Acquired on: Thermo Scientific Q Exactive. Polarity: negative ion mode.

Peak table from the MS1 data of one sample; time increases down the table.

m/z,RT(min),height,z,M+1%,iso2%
156.046,3.36,1.4e5,-,-,-
200.047,3.36,5.9e4,-,-,-
197.020,3.36,4.9e4,-,-,-
316.880,3.36,4.6e4,-,-,-
143.991,3.37,1.4e5,-,-,-
361.065,3.38,8.3e4,-,-,-
157.077,3.39,3.6e4,-,-,-
165.041,3.40,8.4e4,-,-,-
159.058,3.41,2.8e5,-,-,-
176.072,3.41,2.7e5,-,-,-
117.056,3.41,4.5e4,-,-,-
215.083,3.42,7.3e4,-,-,-
188.952,3.42,5.6e4,-,-,-
225.140,3.42,4.3e4,-,-,-
299.202,3.42,3.7e4,-,-,-
132.046,3.43,1.3e5,-,-,-
218.082,3.43,8.7e4,-,-,-
74.024,3.43,6.8e4,-,-,-
309.280,3.43,4.1e4,-,-,-
257.240,3.45,8.0e4,-,-,-
283.114,3.45,5.3e4,-,-,-
311.296,3.46,8.7e4,1,24,-
297.280,3.46,4.5e4,-,-,-
283.111,3.47,6.5e4,-,-,-
145.043,3.47,6.3e4,-,-,-
130.059,3.48,1.2e5,-,-,-
447.135,3.48,6.2e4,1,28,-
169.041,3.48,6.1e4,-,-,-
285.271,3.49,1.0e5,-,-,-
257.240,3.49,9.5e4,-,-,-
248.998,3.49,8.7e4,-,-,-
177.075,3.49,3.6e4,-,-,-
234.982,3.51,3.8e4,-,-,-
146.061,3.52,1.2e5,-,-,-
159.001,3.52,9.0e4,-,-,-
406.168,3.52,7.3e4,-,-,-
74.024,3.52,7.0e4,-,-,-
164.035,3.52,3.4e5,-,-,-
267.233,3.52,2.0e5,-,-,-
120.046,3.52,9.3e4,-,-,-
442.333,3.52,6.3e4,-,-,-
144.101,3.53,1.6e5,-,-,-
165.041,3.53,9.0e4,-,-,-
95.010,3.53,6.5e4,-,-,-
92.051,3.54,1.5e5,-,-,-
169.077,3.54,9.3e4,-,-,-
102.064,3.54,3.6e4,-,-,-
279.233,3.55,2.9e5,1,24,-
414.302,3.55,8.2e4,1,41,-
211.036,3.55,6.6e4,-,-,-
116.080,3.55,5.6e4,-,-,-
255.363,3.56,1.5e5,-,-,-
315.254,3.56,7.8e4,-,-,-
357.938,3.56,4.0e4,-,-,-
87.003,3.56,3.9e4,-,-,-
270.252,3.57,7.8e4,-,-,-
74.024,3.58,5.1e4,-,-,-
314.130,3.59,7.7e4,-,-,-
425.364,3.59,4.2e4,-,-,-
259.921,3.59,3.9e4,-,-,-
264.009,3.60,1.9e5,1,11,-
397.333,3.60,4.1e4,-,-,-
117.929,3.60,3.6e4,-,-,-
221.155,3.61,7.7e4,-,-,-
87.003,3.61,4.3e4,-,-,-
268.236,3.61,4.0e4,-,-,-
242.221,3.62,1.4e5,-,-,-
239.202,3.63,1.2e5,-,-,-
157.053,3.63,1.1e5,-,-,-
236.106,3.63,9.1e4,-,-,-
137.987,3.64,6.5e4,-,-,-
383.317,3.64,4.2e4,-,-,-
314.906,3.65,9.2e4,-,-,-
277.181,3.65,4.8e4,-,-,-
255.104,3.66,1.5e5,-,-,-
181.018,3.66,1.0e5,-,-,-
329.153,3.66,8.0e4,-,-,-
94.951,3.66,5.7e4,-,-,-
136.017,3.66,4.5e4,-,-,-
249.052,3.69,3.2e5,-,-,-
313.909,3.69,4.9e4,-,-,-
255.104,3.71,8.6e4,-,-,-
300.968,3.71,4.6e4,-,-,-
94.951,3.71,4.1e4,-,-,-
159.001,3.71,3.8e4,-,-,-
330.919,3.72,2.9e5,-,-,-
258.921,3.72,2.3e5,-,-,-
118.030,3.72,1.5e5,-,-,-
332.916,3.72,1.2e5,-,-,-
225.186,3.72,1.2e5,-,-,-
90.035,3.72,5.0e4,-,-,-
250.055,3.72,4.5e4,-,-,-
312.909,3.73,2.2e5,-,-,-
257.925,3.73,6.3e4,-,-,-
369.301,3.73,4.1e4,-,-,-
116.074,3.73,3.7e4,-,-,-
148.953,3.74,1.4e5,-,-,-
183.066,3.74,1.0e5,-,-,-
311.912,3.75,5.4e4,-,-,-
105.979,3.76,5.3e4,-,-,-
181.077,3.80,8.2e4,-,-,-
157.997,3.81,3.0e5,-,-,-
158.125,3.83,2.8e5,-,-,-
145.087,3.83,7.7e4,-,-,-
157.998,3.85,2.9e5,-,-,-
214.109,3.85,9.5e4,-,-,-
401.088,3.85,8.4e4,1,26,-
329.923,3.85,7.8e4,-,-,-
331.919,3.85,6.4e4,-,-,-
683.584,3.85,5.7e4,-,-,-
397.352,3.85,4.6e4,-,-,-
248.974,3.86,2.1e5,-,-,-
213.186,3.86,2.0e5,1,14,-
223.029,3.86,1.1e5,-,-,-
179.035,3.86,1.0e5,-,-,-
276.932,3.86,9.4e4,-,-,-
213.015,3.86,7.9e4,-,-,-
391.289,3.86,6.8e4,-,-,-
341.270,3.86,4.7e4,-,-,-
197.097,3.86,3.7e4,-,-,-
121.944,3.87,1.3e5,-,-,-
122.025,3.88,4.5e4,-,-,-
298.247,3.90,5.5e4,-,-,-
395.390,3.90,4.1e4,-,-,-
346.260,3.90,3.6e4,-,-,-
162.056,3.91,2.0e5,1,11,-
241.073,3.91,2.0e5,1,13,-
186.104,3.91,1.5e5,-,-,-
182.046,3.91,1.2e5,-,-,-
339.928,3.91,4.3e4,-,-,-
158.956,3.92,6.9e4,-,-,-
121.041,3.92,5.7e4,-,-,-
187.098,3.93,1.0e5,-,-,-
115.007,3.93,9.2e4,-,-,-
160.954,3.93,6.0e4,-,-,-
313.079,3.93,5.8e4,-,-,-
149.010,3.93,4.0e4,-,-,-
239.060,3.94,1.4e5,-,-,-
165.041,3.94,1.3e5,-,-,-
205.160,3.94,9.8e4,-,-,-
218.094,3.94,8.8e4,-,-,-
328.110,3.94,5.6e4,-,-,-
215.052,3.94,3.8e4,-,-,-
249.088,3.96,6.1e4,-,-,-
87.003,3.96,4.5e4,-,-,-
106.981,3.96,4.5e4,-,-,-
487.328,3.96,3.7e4,-,-,-
81.046,3.97,1.6e5,-,-,-
396.349,3.97,1.6e5,-,-,-
191.108,3.97,9.9e4,-,-,-
133.077,3.97,4.0e4,-,-,-
100.946,3.98,7.9e4,-,-,-
279.164,3.98,6.0e4,-,-,-
337.312,3.98,4.9e4,-,-,-
152.002,3.98,4.7e4,-,-,-
185.028,3.98,4.1e4,-,-,-
297.244,3.99,2.7e5,-,-,-
98.949,3.99,2.5e5,-,-,-
185.155,3.99,2.2e5,1,11,-
134.025,3.99,1.3e5,-,-,-
132.082,3.99,1.3e5,-,-,-
309.175,3.99,1.0e5,-,-,-
367.359,3.99,8.9e4,-,-,-
141.011,3.99,8.7e4,-,-,-
107.050,3.99,8.7e4,-,-,-
108.022,3.99,7.1e4,-,-,-
381.374,3.99,4.8e4,-,-,-
133.992,3.99,4.7e4,-,-,-
321.211,3.99,3.9e4,-,-,-
293.180,4.00,1.6e5,1,15,-
173.004,4.00,1.4e5,-,-,-
110.976,4.00,1.2e5,-,-,-
295.228,4.00,8.0e4,-,-,-
181.992,4.00,7.4e4,-,-,-
300.115,4.00,7.4e4,-,-,-
191.980,4.00,6.8e4,-,-,-
353.201,4.00,6.4e4,-,-,-
199.007,4.00,6.3e4,-,-,-
161.036,4.00,5.8e4,-,-,-
163.113,4.00,4.6e4,-,-,-
95.976,4.00,4.6e4,-,-,-
147.012,4.00,4.5e4,-,-,-
205.062,4.00,4.4e4,-,-,-
241.039,4.00,3.8e4,-,-,-
213.964,4.00,3.7e4,-,-,-
166.051,4.01,3.5e5,-,-,-
327.077,4.01,2.2e5,1,12,-
393.278,4.01,2.0e5,1,24,31
421.227,4.01,1.5e5,1,27,-
84.009,4.01,1.2e5,-,-,-
248.080,4.01,9.7e4,-,-,-
203.083,4.01,8.5e4,-,-,-
135.945,4.01,5.4e4,-,-,-
329.153,4.01,5.4e4,-,-,-
248.034,4.01,4.7e4,-,-,-
87.009,4.04,3.1e5,-,-,-
173.072,4.04,2.8e5,-,-,-
97.965,4.04,1.5e5,-,-,-
365.247,4.04,1.3e5,1,19,64
143.062,4.04,8.1e4,-,-,-
144.035,4.04,8.1e4,-,-,-
372.304,4.04,7.2e4,-,-,-
212.129,4.04,7.0e4,-,-,-
201.104,4.04,6.2e4,-,-,-
131.071,4.04,5.9e4,-,-,-
117.983,4.04,5.8e4,-,-,-
170.051,4.04,5.3e4,-,-,-
289.102,4.04,5.1e4,-,-,-
254.071,4.04,4.8e4,-,-,-
99.962,4.04,4.7e4,-,-,-
255.197,4.04,4.3e4,-,-,-
117.046,4.04,4.2e4,-,-,-
141.046,4.04,4.2e4,-,-,-
167.035,4.04,4.1e4,-,-,-
158.028,4.04,3.9e4,-,-,-
291.210,4.04,3.9e4,-,-,-
146.025,4.06,4.1e5,-,-,-
146.061,4.06,4.1e5,-,-,-
142.087,4.06,4.1e5,-,-,-
254.023,4.06,3.8e5,-,-,-
333.092,4.06,2.6e5,-,-,-
162.020,4.06,2.6e5,-,-,-
299.260,4.06,1.7e5,-,-,-
158.127,4.06,1.6e5,-,-,-
136.040,4.06,1.6e5,-,-,-
149.061,4.06,1.5e5,-,-,-
165.019,4.06,1.4e5,-,-,-
165.056,4.06,1.0e5,-,-,-
131.038,4.06,1.0e5,-,-,-
200.093,4.06,9.6e4,-,-,-
241.181,4.06,7.3e4,-,-,-
227.166,4.06,6.9e4,-,-,-
118.066,4.06,5.7e4,-,-,-
189.067,4.06,5.4e4,-,-,-
279.161,4.06,5.1e4,-,-,-
92.051,4.06,5.0e4,-,-,-
267.197,4.06,4.0e4,-,-,-
219.078,4.09,3.6e5,-,-,-
329.483,4.09,3.5e5,-,-,-
330.482,4.09,3.0e5,-,-,-
328.485,4.09,3.0e5,-,-,-
195.089,4.09,2.8e5,-,-,-
214.072,4.09,2.7e5,-,-,-
255.055,4.09,2.5e5,-,-,-
354.987,4.09,2.4e5,-,-,-
93.035,4.09,2.3e5,-,-,-
355.985,4.09,2.2e5,-,-,-
116.051,4.09,2.2e5,-,-,-
156.030,4.09,2.0e5,-,-,-
233.003,4.09,1.9e5,-,-,-
271.228,4.09,1.9e5,-,-,-
217.043,4.09,1.9e5,-,-,-
108.920,4.09,1.8e5,-,-,-
313.095,4.09,1.8e5,-,-,-
327.486,4.09,1.7e5,-,-,-
331.481,4.09,1.7e5,-,-,-
106.923,4.09,1.7e5,-,-,-
188.036,4.09,1.3e5,-,-,-
279.099,4.09,1.3e5,-,-,-
154.051,4.09,1.3e5,-,-,-
196.062,4.09,1.2e5,-,-,-
409.093,4.09,1.2e5,-,-,-
124.041,4.09,1.1e5,-,-,-
257.052,4.09,8.7e4,-,-,-
91.967,4.09,8.6e4,-,-,-
358.981,4.09,8.5e4,-,-,-
243.028,4.09,8.3e4,-,-,-
199.134,4.09,7.9e4,-,-,-
213.150,4.09,7.7e4,-,-,-
181.073,4.09,7.0e4,-,-,-
332.479,4.09,6.5e4,-,-,-
150.056,4.09,6.5e4,-,-,-
185.119,4.09,6.4e4,-,-,-
209.046,4.09,6.4e4,-,-,-
128.072,4.09,5.8e4,-,-,-
155.083,4.09,5.8e4,-,-,-
110.917,4.09,5.1e4,-,-,-
313.239,4.09,5.0e4,-,-,-
311.223,4.09,4.6e4,-,-,-
285.208,4.09,4.4e4,-,-,-
168.057,4.09,4.0e4,-,-,-
187.134,4.09,3.8e4,-,-,-
301.983,4.11,3.8e5,-,-,-
164.036,4.11,3.7e5,-,-,-
303.980,4.11,3.3e5,-,-,-
247.120,4.11,3.0e5,-,-,-
250.977,4.11,2.8e5,-,-,-
246.983,4.11,2.7e5,-,-,-
462.990,4.11,2.6e5,-,-,-
356.984,4.11,2.4e5,-,-,-
199.970,4.11,2.4e5,-,-,-
165.078,4.11,1.9e5,-,-,-
283.097,4.11,1.8e5,-,-,-
299.986,4.11,1.8e5,-,-,-
464.987,4.11,1.7e5,-,-,-
71.014,4.11,1.6e5,-,-,-
460.993,4.11,1.5e5,-,-,-
766.541,4.11,1.2e5,1,46,-
183.041,4.11,1.1e5,-,-,-
305.977,4.11,1.1e5,-,-,-
409.987,4.11,1.1e5,-,-,-
263.115,4.11,1.0e5,-,-,-
357.982,4.11,1.0e5,-,-,-
267.091,4.11,9.7e4,-,-,-
463.988,4.11,9.4e4,-,-,-
137.083,4.11,9.3e4,-,-,-
515.993,4.11,8.9e4,-,-,-
252.974,4.11,8.8e4,-,-,-
324.136,4.11,7.9e4,-,-,-
466.984,4.11,7.5e4,-,-,-
407.990,4.11,7.4e4,-,-,-
517.990,4.11,7.4e4,-,-,-
184.052,4.11,6.2e4,-,-,-
140.036,4.11,5.8e4,-,-,-
178.950,4.11,5.7e4,-,-,-
458.996,4.11,5.3e4,-,-,-
176.953,4.11,5.3e4,-,-,-
111.009,4.11,3.6e4,-,-,-
844.564,4.14,5.4e4,-,-,-
816.533,4.14,4.5e4,-,-,-
224.008,4.16,1.6e5,-,-,-
171.004,4.16,1.0e5,-,-,-
342.080,4.16,9.2e4,-,-,-
868.608,4.16,3.9e4,-,-,-
76.970,4.18,2.2e5,-,-,-
118.001,4.18,1.3e5,-,-,-
132.900,4.18,9.2e4,-,-,-
250.982,4.18,5.9e4,-,-,-
193.108,4.18,5.2e4,-,-,-
194.906,4.18,5.0e4,-,-,-
179.038,4.21,2.1e5,-,-,-
135.895,4.21,1.6e5,-,-,-
210.932,4.21,1.6e5,-,-,-
187.051,4.21,1.5e5,-,-,-
312.909,4.21,1.3e5,-,-,-
95.980,4.21,9.9e4,-,-,-
174.964,4.21,5.6e4,-,-,-
74.025,4.21,4.6e4,-,-,-
156.999,4.21,4.1e4,-,-,-
74.962,4.21,4.0e4,-,-,-
165.041,4.21,3.8e4,-,-,-
209.934,4.21,3.8e4,-,-,-
116.004,4.23,2.0e5,-,-,-
128.999,4.23,1.5e5,-,-,-
169.007,4.23,1.1e5,-,-,-
110.899,4.23,9.3e4,-,-,-
172.958,4.23,5.7e4,-,-,-
137.892,4.23,5.0e4,-,-,-
107.036,4.23,4.9e4,-,-,-
132.057,4.23,4.4e4,-,-,-
258.921,4.26,2.6e5,-,-,-
173.004,4.26,1.9e5,-,-,-
108.902,4.26,1.4e5,-,-,-
276.932,4.26,1.2e5,-,-,-
130.996,4.26,9.9e4,-,-,-
152.884,4.26,7.9e4,-,-,-
99.008,4.26,6.1e4,-,-,-
115.004,4.26,4.4e4,-,-,-
92.899,4.26,4.4e4,-,-,-
300.968,4.26,4.1e4,-,-,-
330.919,4.28,4.1e5,1,21,43
181.062,4.28,2.8e5,-,-,-
252.942,4.28,1.1e5,-,-,-
276.978,4.28,1.1e5,1,13,40
329.923,4.28,1.0e5,-,-,-
150.887,4.28,8.6e4,-,-,-
226.005,4.28,7.6e4,-,-,-
96.977,4.28,6.7e4,-,-,-
257.925,4.28,6.3e4,-,-,-
254.939,4.28,5.0e4,-,-,-
314.906,4.28,4.8e4,-,-,-
184.000,4.28,4.4e4,-,-,-
98.967,4.31,2.7e5,-,-,-
252.055,4.31,1.1e5,-,-,-
220.971,4.31,4.2e4,-,-,-
166.984,4.31,4.1e4,-,-,-
237.003,4.31,4.0e4,-,-,-
259.921,4.31,3.8e4,-,-,-
254.052,4.31,3.6e4,-,-,-
92.957,4.33,4.3e4,-,-,-
406.428,4.36,1.0e5,1,26,-
78.986,4.36,4.8e4,-,-,-
531.124,4.38,1.7e5,1,27,100
442.144,4.38,1.6e5,1,25,35
478.121,4.38,8.6e4,1,20,62
586.125,4.38,8.2e4,-,-,-
584.128,4.38,6.6e4,-,-,-
378.137,4.38,6.1e4,-,-,-
535.118,4.38,5.9e4,-,-,-
588.122,4.38,3.7e4,-,-,-
149.055,4.38,3.6e4,-,-,-
216.078,4.40,1.4e5,-,-,-
405.905,4.40,9.1e4,1,27,-
172.088,4.45,1.9e5,1,12,-
118.970,4.45,3.8e4,-,-,-
124.052,4.53,2.2e5,-,-,-
222.011,4.53,1.1e5,-,-,-
160.028,4.55,4.2e4,-,-,-
205.062,4.60,4.1e5,1,11,-
148.041,4.60,3.4e5,-,-,-
